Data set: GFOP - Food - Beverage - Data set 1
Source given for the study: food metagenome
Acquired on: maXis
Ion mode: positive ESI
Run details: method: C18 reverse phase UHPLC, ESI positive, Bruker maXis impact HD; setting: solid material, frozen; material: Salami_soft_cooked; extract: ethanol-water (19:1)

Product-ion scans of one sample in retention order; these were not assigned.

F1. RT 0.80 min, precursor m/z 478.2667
{"Mz": [407.228, 311.178, 310.174, 266.148, 252.138, 251.136, 214.127, 213.123, 195.114, 169.095, 167.116, 154.082, 141.100, 138.052, 126.053, 116.071], "relInt": [123, 56, 402, 72, 110, 1000, 70, 344, 123, 314, 43, 103, 197, 158, 60, 52]}

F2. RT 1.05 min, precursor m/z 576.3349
{"Mz": [349.192, 348.189, 346.137, 251.137, 138.050], "relInt": [203, 1000, 121, 212, 48]}

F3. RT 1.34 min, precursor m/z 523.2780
{"Mz": [264.140, 263.138, 166.086, 70.065], "relInt": [164, 1000, 47, 109]}

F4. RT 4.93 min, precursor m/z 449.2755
{"Mz": [447.263, 446.270, 430.259, 429.249, 406.307, 293.209, 225.101, 211.131, 193.122, 156.075, 138.048, 137.044, 114.062, 110.071], "relInt": [428, 134, 91, 501, 49, 54, 53, 93, 68, 60, 53, 1000, 44, 64]}

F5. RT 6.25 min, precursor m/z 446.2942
{"Mz": [365.288, 364.285, 318.278, 167.055, 166.052, 149.025, 102.054, 74.024], "relInt": [260, 1000, 125, 41, 516, 191, 46, 53]}

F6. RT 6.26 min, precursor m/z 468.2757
{"Mz": [468.276, 450.265, 409.239, 406.280, 405.281, 404.277, 377.255, 359.242, 320.251, 267.140, 266.137, 188.034, 167.057, 152.030], "relInt": [750, 41, 45, 57, 290, 1000, 76, 45, 60, 40, 193, 162, 42, 61]}

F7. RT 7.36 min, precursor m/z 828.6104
{"Mz": [532.362, 531.361, 530.358, 472.287, 471.285, 104.106], "relInt": [57, 313, 1000, 113, 508, 120]}

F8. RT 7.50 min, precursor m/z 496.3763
{"Mz": [496.378, 494.363, 478.371, 185.079, 184.072, 124.997, 105.110, 104.106, 86.098], "relInt": [729, 50, 40, 74, 820, 315, 81, 1000, 78]}

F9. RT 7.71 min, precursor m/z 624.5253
{"Mz": [622.028, 324.258, 323.255], "relInt": [322, 181, 1000]}

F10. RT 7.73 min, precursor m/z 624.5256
{"Mz": [622.028, 540.004, 477.988, 325.235, 324.258, 323.255], "relInt": [1000, 107, 43, 51, 126, 692]}

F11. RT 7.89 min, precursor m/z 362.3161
{"Mz": [362.317, 334.322, 292.301, 140.076, 139.072, 138.064, 126.063], "relInt": [1000, 46, 80, 46, 120, 50, 85]}

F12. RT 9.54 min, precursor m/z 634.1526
{"Mz": [634.149, 361.025, 360.029, 359.070, 358.065, 357.069, 356.073, 301.059, 300.063, 299.059, 287.997, 287.000, 285.009, 225.048, 223.063], "relInt": [1000, 83, 51, 88, 143, 208, 128, 148, 96, 60, 59, 50, 77, 72, 91]}

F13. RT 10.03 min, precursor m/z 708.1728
{"Mz": [708.170, 705.525, 432.083, 363.024, 362.027, 360.028, 359.023, 358.068, 357.065, 356.072, 355.070, 302.058, 301.057, 300.057, 299.063, 285.019, 226.047, 225.064, 224.064, 223.064], "relInt": [1000, 27, 39, 22, 37, 23, 42, 58, 59, 57, 75, 33, 47, 39, 41, 32, 22, 31, 26, 48]}

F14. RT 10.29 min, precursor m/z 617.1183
{"Mz": [617.119, 558.021, 540.007, 477.989, 475.993, 455.988, 415.971, 413.979, 393.973, 359.063, 357.068, 354.951, 352.942, 351.958, 301.061, 300.062, 299.062, 291.935, 289.941, 285.014, 225.046, 223.060], "relInt": [1000, 244, 962, 305, 195, 89, 129, 178, 251, 55, 96, 60, 71, 59, 200, 69, 177, 63, 56, 57, 155, 150]}

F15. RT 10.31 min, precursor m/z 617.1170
{"Mz": [617.118, 602.021, 558.016, 540.005, 477.988, 475.999, 457.979, 455.985, 415.977, 413.969, 393.969, 357.069, 356.066, 355.071, 351.957, 301.051, 300.061, 299.057, 272.949, 225.047, 224.066, 223.063], "relInt": [1000, 51, 195, 616, 228, 107, 44, 88, 92, 82, 89, 99, 48, 56, 96, 83, 94, 140, 41, 102, 64, 115]}

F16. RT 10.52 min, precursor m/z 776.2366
{"Mz": [445.119, 430.088, 429.087, 415.041, 372.101, 371.104, 360.029, 359.026, 357.067, 356.072, 355.070, 300.065, 299.061, 297.081, 285.009, 281.050, 225.042, 224.064, 223.062, 184.074, 167.055, 149.042], "relInt": [89, 91, 287, 123, 184, 499, 158, 379, 280, 394, 1000, 161, 692, 114, 398, 134, 249, 109, 469, 278, 188, 199]}

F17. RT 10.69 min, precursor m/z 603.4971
{"Mz": [603.497, 601.532, 601.436, 324.257, 323.255, 322.242, 321.238], "relInt": [1000, 119, 45, 52, 97, 51, 197]}

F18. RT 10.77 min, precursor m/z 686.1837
{"Mz": [430.087, 429.088, 373.078, 372.104, 371.102, 359.027, 357.066, 356.070, 355.070, 301.057, 300.062, 299.061, 297.082, 286.008, 285.009, 281.049, 226.043, 225.043, 224.063, 223.063, 190.899, 73.046], "relInt": [76, 115, 50, 99, 191, 151, 165, 336, 1000, 80, 147, 595, 94, 77, 208, 109, 50, 230, 106, 509, 82, 43]}

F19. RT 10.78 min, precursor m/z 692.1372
{"Mz": [692.139, 631.491, 373.093, 359.069, 358.067, 357.064, 356.072, 355.064, 301.060, 300.060, 299.062, 297.082, 287.007, 225.051, 224.065, 223.065, 208.912, 190.900], "relInt": [1000, 78, 88, 90, 127, 246, 62, 60, 70, 127, 130, 71, 89, 55, 93, 70, 69, 345]}

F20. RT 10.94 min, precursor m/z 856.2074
{"Mz": [856.207, 432.088, 431.089, 430.088, 374.102, 373.090, 372.103, 371.100, 361.027, 360.026, 359.062, 359.028, 358.067, 357.069, 356.068, 355.069, 301.059, 300.062, 299.062, 285.009, 225.050, 223.063], "relInt": [1000, 65, 84, 80, 66, 81, 116, 85, 125, 74, 79, 120, 141, 364, 282, 212, 138, 91, 233, 123, 68, 111]}

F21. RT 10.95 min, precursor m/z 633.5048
{"Mz": [633.506, 631.490], "relInt": [1000, 203]}

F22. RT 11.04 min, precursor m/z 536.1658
{"Mz": [416.038, 415.035, 360.028, 359.030, 345.977, 344.976, 301.057, 300.061, 299.061, 282.051, 281.051, 239.093, 225.042, 223.063, 168.054, 167.054, 149.044, 147.066], "relInt": [89, 197, 62, 129, 65, 176, 107, 249, 1000, 54, 167, 56, 84, 54, 60, 258, 271, 82]}

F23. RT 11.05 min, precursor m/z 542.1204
{"Mz": [542.123, 419.029, 418.036, 417.033, 347.981, 346.981, 345.969, 302.067, 301.059, 300.058, 299.059, 240.096, 225.055, 203.054, 167.054, 150.046, 149.042], "relInt": [1000, 41, 29, 26, 41, 27, 29, 63, 100, 58, 45, 29, 27, 25, 47, 33, 38]}

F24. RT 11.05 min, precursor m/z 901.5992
{"Mz": [901.597, 899.626, 766.501, 765.499, 707.445, 649.411, 591.374, 533.332, 475.287, 417.244, 319.218, 258.162, 200.120, 99.080], "relInt": [1000, 28, 28, 47, 27, 35, 42, 68, 30, 49, 25, 26, 27, 24]}

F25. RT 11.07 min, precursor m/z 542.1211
{"Mz": [542.122, 507.100, 419.034, 418.035, 347.975, 346.973, 303.055, 302.059, 301.061, 300.064, 299.059, 283.045, 239.095, 169.050, 168.055, 167.074, 167.053, 151.041, 150.046, 149.045, 147.064, 135.002], "relInt": [1000, 12, 13, 28, 14, 17, 35, 53, 72, 64, 30, 20, 12, 23, 22, 13, 15, 32, 12, 25, 12, 14]}

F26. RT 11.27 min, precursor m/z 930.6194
{"Mz": [930.622, 928.624, 765.507, 707.457, 533.331, 475.292, 417.240], "relInt": [1000, 39, 44, 43, 48, 39, 37]}

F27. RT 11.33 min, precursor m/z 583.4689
{"Mz": [583.471, 581.285, 304.233, 303.229], "relInt": [1000, 50, 85, 119]}

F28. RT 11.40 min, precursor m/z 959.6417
{"Mz": [959.638, 957.668, 957.162, 766.506, 765.490, 707.454, 533.331, 475.286, 417.243, 87.044], "relInt": [1000, 48, 33, 32, 32, 52, 37, 58, 46, 75]}

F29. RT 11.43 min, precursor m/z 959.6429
{"Mz": [959.642, 957.670, 823.549, 766.505, 765.499, 707.456, 649.406, 475.291, 417.247, 157.122], "relInt": [1000, 52, 46, 43, 35, 60, 50, 42, 45, 36]}

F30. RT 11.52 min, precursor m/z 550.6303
{"Mz": [550.631, 520.583, 283.316, 282.315, 134.997], "relInt": [1000, 36, 35, 169, 35]}

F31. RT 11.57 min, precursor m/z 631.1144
{"Mz": [631.116, 629.430, 628.410, 135.001], "relInt": [1000, 58, 63, 78]}

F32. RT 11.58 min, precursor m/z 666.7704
{"Mz": [666.773, 651.768, 651.438, 510.329, 452.285, 423.265, 311.290], "relInt": [1000, 59, 92, 69, 59, 66, 84]}

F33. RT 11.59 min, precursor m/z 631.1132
{"Mz": [631.115, 628.410, 135.000], "relInt": [1000, 36, 39]}

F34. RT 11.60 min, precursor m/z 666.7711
{"Mz": [666.771, 651.771, 636.114, 533.324, 475.285, 423.273, 256.910, 135.001], "relInt": [1000, 77, 38, 51, 44, 48, 38, 90]}

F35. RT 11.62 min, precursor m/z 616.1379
{"Mz": [616.141, 421.990, 420.994, 418.033, 359.066, 358.068, 357.067, 356.070, 355.068, 302.059, 301.059, 300.064, 299.061, 288.006, 287.006, 286.008, 285.008, 241.090, 240.093, 239.094, 167.053, 149.044], "relInt": [280, 184, 224, 164, 399, 908, 1000, 671, 359, 217, 548, 373, 312, 275, 448, 270, 288, 406, 354, 530, 409, 268]}

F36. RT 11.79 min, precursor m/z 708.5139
{"Mz": [665.463, 664.458, 663.456, 609.397, 608.397, 607.393, 553.337, 552.333, 551.330, 496.273, 495.268, 440.208, 439.205], "relInt": [89, 374, 761, 81, 385, 1000, 57, 322, 868, 180, 642, 40, 159]}

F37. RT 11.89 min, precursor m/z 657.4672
{"Mz": [655.432, 591.482, 590.481, 589.483, 90.978], "relInt": [47, 119, 342, 1000, 98]}

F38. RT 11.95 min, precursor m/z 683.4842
{"Mz": [617.508, 616.500, 615.497], "relInt": [84, 467, 1000]}

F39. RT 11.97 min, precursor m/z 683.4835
{"Mz": [617.506, 616.499, 615.498, 90.977], "relInt": [73, 516, 1000, 83]}

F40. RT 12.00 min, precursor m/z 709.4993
{"Mz": [706.463, 706.136, 705.799, 643.520, 642.515, 641.513, 607.391, 551.327], "relInt": [121, 138, 74, 105, 415, 1000, 52, 42]}

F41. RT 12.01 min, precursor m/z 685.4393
{"Mz": [685.436, 683.435, 617.499, 616.495, 615.498, 90.976], "relInt": [1000, 74, 53, 289, 750, 74]}

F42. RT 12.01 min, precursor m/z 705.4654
{"Mz": [705.465, 690.468, 642.512, 641.512, 607.389, 551.328, 495.264], "relInt": [544, 55, 297, 1000, 40, 40, 49]}

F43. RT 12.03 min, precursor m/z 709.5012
{"Mz": [707.141, 706.808, 706.468, 706.138, 705.798, 643.523, 642.514, 641.512, 551.336, 495.262], "relInt": [47, 56, 179, 281, 271, 132, 426, 1000, 47, 80]}

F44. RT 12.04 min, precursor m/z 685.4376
{"Mz": [685.438, 683.439, 617.498, 616.504, 615.500, 134.995], "relInt": [1000, 77, 83, 353, 925, 51]}

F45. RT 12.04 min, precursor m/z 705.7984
{"Mz": [705.798, 690.804, 690.464, 690.141, 663.456, 649.428, 643.515, 642.523, 641.512, 607.388, 551.332, 510.329, 481.302, 475.293, 452.287, 423.265, 417.249], "relInt": [1000, 48, 95, 77, 63, 46, 42, 219, 774, 71, 87, 53, 63, 55, 57, 64, 47]}

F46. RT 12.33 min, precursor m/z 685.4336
{"Mz": [685.436, 683.442, 431.097, 429.089, 361.026, 359.026, 341.021, 299.065, 285.007, 239.088, 225.044, 134.998], "relInt": [1000, 49, 44, 64, 51, 115, 50, 61, 81, 53, 67, 56]}

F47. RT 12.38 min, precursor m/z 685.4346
{"Mz": [685.435, 683.932, 359.026, 355.070, 135.001], "relInt": [1000, 63, 109, 73, 107]}

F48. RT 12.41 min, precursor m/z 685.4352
{"Mz": [685.436, 683.432, 359.029, 239.096, 135.001, 90.976], "relInt": [1000, 63, 76, 55, 47, 50]}

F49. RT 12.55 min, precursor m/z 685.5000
{"Mz": [619.516, 618.514, 617.512, 90.977], "relInt": [100, 436, 1000, 66]}

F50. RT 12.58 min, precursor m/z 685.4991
{"Mz": [619.519, 618.516, 617.512, 90.976], "relInt": [73, 500, 1000, 51]}

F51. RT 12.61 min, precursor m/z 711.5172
{"Mz": [645.537, 644.534, 643.529], "relInt": [142, 465, 1000]}

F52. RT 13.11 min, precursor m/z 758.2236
{"Mz": [505.106, 503.106, 430.095, 429.088, 417.030, 416.039, 415.035, 360.029, 359.028, 356.070, 355.070, 341.020, 301.053, 300.061, 299.060, 281.048, 239.094, 225.042, 221.084, 184.073, 167.055, 149.043], "relInt": [103, 192, 116, 323, 112, 100, 349, 125, 500, 101, 357, 90, 93, 233, 1000, 128, 421, 234, 107, 102, 306, 198]}
